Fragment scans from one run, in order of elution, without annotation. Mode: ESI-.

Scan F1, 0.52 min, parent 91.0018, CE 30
62.996   100, 65.013   64

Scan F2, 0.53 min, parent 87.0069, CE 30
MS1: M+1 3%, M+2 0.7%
87.007   100, 69.403   8, 59.012   3, 50.200   2, 75.271   2, 63.312   2, 59.983   2

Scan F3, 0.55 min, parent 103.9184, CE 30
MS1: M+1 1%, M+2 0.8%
103.918   100, 72.991   4, 75.007   4, 87.923   3, 59.012   2, 70.021   1

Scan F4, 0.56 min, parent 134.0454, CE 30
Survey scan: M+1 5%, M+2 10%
134.045   100, 107.034   18, 92.024   12

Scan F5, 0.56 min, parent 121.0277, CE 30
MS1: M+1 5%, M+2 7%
121.028   100, 94.028   19, 66.033   1, 108.020   1

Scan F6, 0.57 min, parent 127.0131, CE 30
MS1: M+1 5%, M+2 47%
127.013   100, 82.028   12, 83.048   6, 84.043   5, 85.028   4, 57.032   3, 67.033   3

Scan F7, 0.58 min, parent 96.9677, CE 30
78.957   100, 96.967   17, 79.956   3

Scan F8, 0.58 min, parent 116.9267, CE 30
116.927   100, 73.028   77, 99.924   13, 99.007   8, 59.012   4, 74.023   3, 74.031   2, 71.048   2, 72.007   2, 100.924   2

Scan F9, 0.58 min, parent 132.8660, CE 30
132.866   100, 107.034   15, 92.024   3, 115.919   2, 115.002   1

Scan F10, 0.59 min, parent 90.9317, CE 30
90.932   100, 62.995   1

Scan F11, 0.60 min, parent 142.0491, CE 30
142.049   100, 99.043   10, 114.054   10, 71.012   7, 98.059   4, 83.048   4

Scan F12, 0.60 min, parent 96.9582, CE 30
78.957   100, 96.958   89, 79.955   3

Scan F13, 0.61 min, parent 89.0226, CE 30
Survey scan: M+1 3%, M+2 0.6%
89.023   100, 60.991   28, 71.012   3, 87.007   2, 59.012   1

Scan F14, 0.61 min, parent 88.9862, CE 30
60.991   100, 88.986   67, 71.012   10, 59.012   5, 87.007   4, 82.939   2

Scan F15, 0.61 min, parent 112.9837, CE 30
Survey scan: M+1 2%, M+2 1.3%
68.994   100, 69.033   19, 85.028   10, 112.984   6

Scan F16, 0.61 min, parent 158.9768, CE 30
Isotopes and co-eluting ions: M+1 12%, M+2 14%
130.982   100, 102.987   33, 131.983   12, 158.977   6, 103.988   3, 86.992   3, 114.987   2

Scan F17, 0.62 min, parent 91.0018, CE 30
65.013   100, 83.048   56

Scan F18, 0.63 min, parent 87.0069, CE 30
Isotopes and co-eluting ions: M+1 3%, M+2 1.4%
87.007   100, 69.403   9, 59.012   2, 82.931   2, 76.544   2, 79.359   2, 58.708   2

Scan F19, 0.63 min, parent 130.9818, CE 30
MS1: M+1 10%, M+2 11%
102.987   100, 87.043   45, 103.988   14, 74.992   9, 130.982   6, 85.028   5, 85.064   4, 69.033   4, 113.022   4

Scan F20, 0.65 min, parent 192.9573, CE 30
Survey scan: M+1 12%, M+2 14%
61.987   100, 164.962   91, 192.957   16, 90.932   11, 165.963   9, 148.967   3, 146.922   2

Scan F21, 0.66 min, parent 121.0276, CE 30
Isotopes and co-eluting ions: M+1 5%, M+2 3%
121.028   100, 94.028   19, 92.958   2, 108.020   1, 66.033   1

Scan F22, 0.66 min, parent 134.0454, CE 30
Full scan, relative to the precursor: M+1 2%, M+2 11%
134.045   100, 107.034   16, 92.023   11, 67.985   4, 108.038   1

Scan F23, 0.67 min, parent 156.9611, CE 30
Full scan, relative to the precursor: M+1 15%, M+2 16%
128.966   100, 102.987   95, 156.961   45, 129.002   21, 129.967   12, 103.988   10, 113.059   7, 74.992   7, 125.871   6, 114.091   3, 95.049   2, 116.070   2, 114.054   2

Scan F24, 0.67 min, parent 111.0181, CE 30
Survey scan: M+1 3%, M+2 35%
111.018   100, 67.028   2, 68.012   1, 84.043   1, 83.048   1, 83.012   1

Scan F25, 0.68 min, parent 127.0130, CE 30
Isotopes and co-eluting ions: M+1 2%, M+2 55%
127.013   100, 82.028   23, 84.044   14, 83.048   5, 99.977   4, 86.023   4

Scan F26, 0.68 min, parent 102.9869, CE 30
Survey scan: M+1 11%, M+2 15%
74.992   100, 57.033   37, 59.012   24, 75.993   14, 102.987   6, 73.027   5, 87.923   4, 85.028   4

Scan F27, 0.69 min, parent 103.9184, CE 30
103.918   100, 72.991   15, 75.007   12, 68.916   8, 59.012   7, 76.989   5, 75.993   3, 74.023   1

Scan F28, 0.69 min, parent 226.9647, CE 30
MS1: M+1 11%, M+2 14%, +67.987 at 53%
158.977   100, 130.982   75, 159.978   10, 114.987   8, 131.983   8, 102.987   4

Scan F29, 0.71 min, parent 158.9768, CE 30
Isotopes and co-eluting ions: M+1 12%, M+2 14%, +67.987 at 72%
130.982   100, 102.987   31, 131.983   12, 114.987   9, 158.977   7, 86.992   6, 103.988   3

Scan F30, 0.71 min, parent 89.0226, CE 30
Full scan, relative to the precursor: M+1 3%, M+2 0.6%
89.023   100, 60.991   15, 71.012   3, 87.007   1

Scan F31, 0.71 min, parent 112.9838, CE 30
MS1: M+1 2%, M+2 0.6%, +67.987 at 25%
68.994   100, 84.989   50, 70.423   30, 103.296   20, 57.151   20, 58.388   17

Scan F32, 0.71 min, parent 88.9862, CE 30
60.991   100, 88.986   58, 71.012   20, 87.007   14, 59.012   13

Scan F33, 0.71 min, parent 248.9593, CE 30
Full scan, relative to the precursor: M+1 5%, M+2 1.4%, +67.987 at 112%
112.984   100

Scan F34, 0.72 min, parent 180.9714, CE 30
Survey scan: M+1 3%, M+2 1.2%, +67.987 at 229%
112.984   100, 113.987   2

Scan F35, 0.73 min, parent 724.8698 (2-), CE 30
112.984   100, 248.959   67, 316.946   47, 180.971   25, 384.934   19, 452.921   8, 520.909   3

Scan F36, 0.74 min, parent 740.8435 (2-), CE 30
112.984   100, 248.959   69, 316.947   47, 180.971   28, 384.934   20, 452.921   8, 520.909   3, 129.974   2

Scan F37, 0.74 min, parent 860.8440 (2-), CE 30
248.959   100, 316.947   77, 384.934   43, 452.921   34, 180.971   34, 520.908   19, 588.895   8, 656.882   4, 724.871   3, 249.963   3, 792.856   3, 317.950   3, 453.922   2

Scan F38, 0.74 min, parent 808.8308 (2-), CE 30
112.984   100, 248.959   83, 316.947   58, 384.934   33, 180.971   29, 452.921   18, 520.908   7, 588.896   3, 249.962   3

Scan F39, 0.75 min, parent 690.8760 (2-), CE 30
112.984   100, 248.959   56, 316.947   34, 180.971   22, 384.934   15, 452.921   11, 520.908   7, 588.896   4, 249.963   2

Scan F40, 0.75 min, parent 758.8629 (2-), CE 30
112.984   100, 248.959   68, 316.947   44, 180.971   27, 384.934   22, 452.921   16, 520.908   12, 588.895   9, 656.883   4, 249.963   3, 724.870   3, 317.950   3

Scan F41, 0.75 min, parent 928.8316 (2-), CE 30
248.959   100, 316.947   67, 384.934   49, 452.921   36, 180.971   32, 520.908   27, 588.895   15, 656.882   6, 724.870   5, 792.857   4, 860.844   4, 249.962   3, 317.950   3, 385.937   2, 453.925   2

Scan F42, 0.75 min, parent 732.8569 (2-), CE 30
112.984   100, 248.959   61, 316.946   38, 180.971   23, 384.934   19, 452.921   14, 520.908   11, 588.895   7, 656.883   3, 249.962   2

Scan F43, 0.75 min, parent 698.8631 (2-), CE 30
112.984   100, 248.959   57, 316.946   34, 180.971   23, 384.934   17, 452.921   11, 520.908   7, 588.896   4, 249.963   3

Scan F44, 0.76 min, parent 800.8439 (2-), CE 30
112.984   100, 248.959   75, 316.946   49, 180.971   28, 384.934   27, 452.921   19, 520.908   16, 588.895   12, 656.883   7, 724.870   5, 249.962   3, 792.857   3, 317.950   2, 113.987   2

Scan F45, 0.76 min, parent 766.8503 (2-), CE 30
112.984   100, 248.959   66, 316.946   41, 180.971   26, 384.934   22, 452.921   16, 520.908   11, 588.895   9, 656.883   4, 249.963   3, 724.871   3, 317.950   2

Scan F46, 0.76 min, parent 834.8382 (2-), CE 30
248.959   100, 316.946   70, 384.934   37, 180.971   34, 452.921   27, 520.908   22, 588.895   19, 656.883   12, 724.871   9, 792.856   5, 249.963   4, 317.950   3, 385.938   3, 860.844   2, 740.842   2

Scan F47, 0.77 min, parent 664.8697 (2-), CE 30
112.984   100, 248.959   51, 316.947   31, 180.971   21, 384.934   14, 452.922   8, 520.909   5, 588.896   3, 317.949   2, 113.987   2

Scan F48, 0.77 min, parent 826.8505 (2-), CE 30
248.959   100, 316.946   67, 384.934   37, 180.971   34, 452.921   25, 520.908   23, 588.896   16, 656.882   12, 724.870   8, 792.856   5, 249.963   4, 317.950   3, 385.938   3, 860.845   2, 113.987   2

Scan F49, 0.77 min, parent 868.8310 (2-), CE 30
248.959   100, 316.947   64, 384.934   37, 180.971   33, 452.921   30, 520.908   25, 588.895   21, 656.882   15, 724.870   11, 792.856   9, 860.846   5, 249.963   4, 317.950   4, 385.936   3, 453.924   2, 928.835   2, 604.871   2

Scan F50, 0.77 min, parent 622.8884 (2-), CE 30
112.984   100, 248.959   46, 316.946   24, 180.971   23, 384.934   8, 96.837   6, 452.922   4, 520.909   3, 113.987   3, 114.988   2, 249.963   2

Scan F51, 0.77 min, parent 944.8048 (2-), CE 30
248.959   100, 316.946   71, 384.934   47, 452.921   36, 180.971   31, 520.908   26, 588.895   13, 656.883   6, 724.871   5, 792.858   4, 860.845   3, 317.950   3, 249.963   3, 536.883   3, 468.895   3, 385.937   2, 400.908   2, 604.873   2

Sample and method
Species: Homo sapiens
Preparation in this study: Cell extracts dried and redissolved in 50% acetonitrile; UPLC HSS T3 column, water/acetonitrile with 0.1% formic acid gradient; Q-Exactive Plus, positive and negative ESI separately, m/z 70-1050.
Study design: Human colorectal cancer RKO cells stably expressing negative control or SIRT3-targeting shRNA were compared by untargeted metabolomics. Cells were treated with nicotinamide and deprived of pyruvate for 72 h to study how SIRT3 affects cell metabolism.
Treatment: nicotinamide 10 mM for 6 h, then pyruvate deprivation
Strain: RKO
Time: 72 h pyruvate deprivation
Method: negative mode, HSS T3 reversed phase
Genotype: SIRT3 knockdown (shSIRT3)
Material: colorectal cancer cells
Project: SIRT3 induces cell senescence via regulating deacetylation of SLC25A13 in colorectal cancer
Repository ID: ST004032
